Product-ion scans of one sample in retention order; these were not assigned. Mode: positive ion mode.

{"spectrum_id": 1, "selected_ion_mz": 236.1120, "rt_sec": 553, "productMz": [55.060, 91.053, 93.070, 93.075, 95.086, 105.066, 105.072, 112.995, 119.010, 119.086, 135.114, 140.005, 143.083, 154.053, 181.054, 193.001, 193.106, 194.096, 206.107, 207.107, 208.107, 208.118, 220.109, 220.121, 221.041, 221.115, 221.132, 222.109], "abundance": [12, 5, 5, 22, 5, 5, 5, 4, 5, 13, 5, 4, 5, 5, 6, 5, 12, 51, 16, 100, 11, 9, 31, 9, 6, 29, 22, 6]}

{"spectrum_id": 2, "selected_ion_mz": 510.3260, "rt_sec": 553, "productMz": [131.085, 149.022, 187.039, 205.089, 234.183, 238.120, 252.223, 268.077, 280.269, 281.178, 317.237, 332.232, 332.268, 333.231, 347.162, 357.156, 371.158, 408.186, 413.164, 428.250, 430.334, 435.264, 439.344, 464.341, 465.272, 470.269, 493.273, 502.906], "abundance": [29, 29, 33, 39, 28, 32, 33, 28, 41, 31, 57, 28, 31, 41, 32, 29, 29, 40, 33, 46, 57, 55, 64, 36, 40, 34, 29, 100]}

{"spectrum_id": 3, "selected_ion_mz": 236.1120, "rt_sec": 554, "productMz": [91.051, 91.057, 93.072, 107.082, 108.959, 121.065, 135.154, 150.066, 159.077, 177.100, 180.089, 180.101, 188.090, 192.080, 194.097, 194.108, 206.096, 207.106, 208.108, 208.123, 220.100, 220.114, 220.127, 221.044, 221.115, 221.123, 221.134, 222.144], "abundance": [23, 16, 16, 15, 14, 14, 15, 23, 14, 19, 23, 16, 14, 22, 100, 19, 23, 68, 14, 48, 16, 43, 23, 16, 52, 24, 17, 16]}

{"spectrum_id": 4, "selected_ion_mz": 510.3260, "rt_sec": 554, "productMz": [85.106, 121.105, 124.043, 132.044, 147.093, 172.084, 175.149, 180.137, 207.183, 213.167, 291.147, 292.161, 323.166, 357.149, 385.702, 397.290, 407.652, 410.262, 430.221, 431.898, 457.349, 467.282, 467.369, 471.125, 488.050, 488.288, 489.236, 489.753], "abundance": [70, 76, 29, 30, 33, 29, 29, 31, 31, 30, 72, 31, 30, 56, 29, 51, 38, 29, 29, 30, 30, 31, 45, 30, 31, 58, 100, 51]}

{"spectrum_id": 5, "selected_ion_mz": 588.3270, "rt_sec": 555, "productMz": [89.062, 133.087, 153.026, 169.124, 195.120, 199.146, 231.142, 243.130, 266.152, 330.248, 345.351, 357.146, 362.187, 410.214, 445.252, 464.243, 465.261, 467.239, 506.113, 508.455, 539.796, 541.323, 547.742, 548.217, 550.259, 556.136, 570.186, 582.835], "abundance": [47, 36, 43, 38, 38, 38, 60, 93, 45, 43, 43, 40, 38, 53, 40, 43, 55, 100, 45, 52, 48, 43, 52, 43, 59, 40, 48, 38]}

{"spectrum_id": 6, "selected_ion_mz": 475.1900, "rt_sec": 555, "productMz": [249.145, 351.134, 352.134, 352.156, 353.124, 353.138, 370.149, 393.166], "abundance": [3, 34, 100, 10, 12, 15, 7, 4]}

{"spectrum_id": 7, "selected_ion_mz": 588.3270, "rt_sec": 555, "productMz": [141.054, 161.099, 191.151, 210.107, 221.114, 249.221, 286.229, 287.174, 293.105, 333.155, 336.152, 343.188, 357.149, 401.204, 409.210, 415.257, 446.868, 449.254, 457.194, 487.232, 489.229, 489.385, 498.358, 515.223, 515.271, 531.338, 547.330, 557.504], "abundance": [63, 32, 32, 42, 33, 30, 68, 37, 39, 33, 37, 65, 65, 33, 32, 35, 37, 34, 44, 49, 100, 51, 32, 32, 46, 35, 49, 32]}

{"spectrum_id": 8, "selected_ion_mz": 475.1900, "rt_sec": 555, "productMz": [294.322, 351.133, 352.134, 353.130, 353.150, 371.138, 393.159], "abundance": [3, 32, 100, 18, 6, 3, 6]}

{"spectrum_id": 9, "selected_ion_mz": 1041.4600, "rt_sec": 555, "productMz": [389.261, 443.224, 497.708, 569.359, 603.162, 665.986, 691.301, 691.323, 692.313, 707.285, 708.276, 712.277, 729.286, 730.739, 794.385, 864.201, 873.985, 874.429, 877.464, 890.647, 898.368, 929.179, 960.017, 987.373, 988.008, 1000.174, 1032.554, 1041.471], "abundance": [17, 17, 14, 30, 13, 25, 13, 42, 13, 100, 14, 16, 15, 19, 18, 14, 14, 18, 13, 16, 16, 24, 16, 18, 16, 16, 15, 80]}

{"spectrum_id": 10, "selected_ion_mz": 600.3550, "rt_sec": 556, "productMz": [109.075, 182.126, 191.146, 193.157, 233.085, 236.162, 242.168, 261.143, 278.109, 308.198, 330.207, 332.158, 358.166, 364.273, 375.067, 399.251, 428.185, 463.252, 485.219, 487.209, 507.706, 525.294, 555.392, 557.359, 559.230, 560.248, 572.768, 600.348], "abundance": [37, 38, 32, 73, 37, 32, 87, 34, 52, 50, 41, 45, 92, 41, 32, 38, 32, 45, 42, 38, 33, 41, 36, 64, 38, 37, 38, 100]}

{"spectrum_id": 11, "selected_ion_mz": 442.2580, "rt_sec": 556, "productMz": [105.037, 109.101, 124.111, 133.085, 133.102, 146.008, 147.121, 161.132, 162.143, 175.149, 189.100, 210.187, 221.121, 249.106, 249.187, 257.086, 259.168, 281.069, 291.216, 309.145, 317.140, 319.120, 351.221, 357.147, 357.164, 361.162, 401.232, 442.263], "abundance": [100, 21, 20, 24, 26, 21, 19, 30, 19, 19, 24, 72, 26, 20, 20, 24, 29, 21, 22, 38, 22, 19, 18, 26, 34, 20, 20, 64]}

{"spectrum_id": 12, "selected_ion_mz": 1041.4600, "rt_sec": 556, "productMz": [231.160, 356.161, 484.179, 487.057, 533.873, 588.855, 684.290, 691.307, 692.510, 705.346, 707.281, 729.416, 731.316, 742.426, 751.818, 840.950, 845.779, 862.505, 876.900, 932.348, 937.811, 960.695, 995.419, 1000.415, 1000.480, 1000.521, 1001.492, 1023.519], "abundance": [18, 18, 21, 23, 22, 31, 23, 70, 40, 17, 100, 16, 44, 23, 17, 18, 44, 24, 23, 18, 26, 24, 26, 16, 16, 23, 19, 23]}

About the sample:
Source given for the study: cover crops
Preparation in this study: Root exudates analyzed by UPLC coupled to Xevo G2-XS Q-TOF mass spectrometer in fast DDA mode.
Material: root exudate
Dataset: CoverCrop RootExudates LCMS/MS DDA
Keywords: cover crops
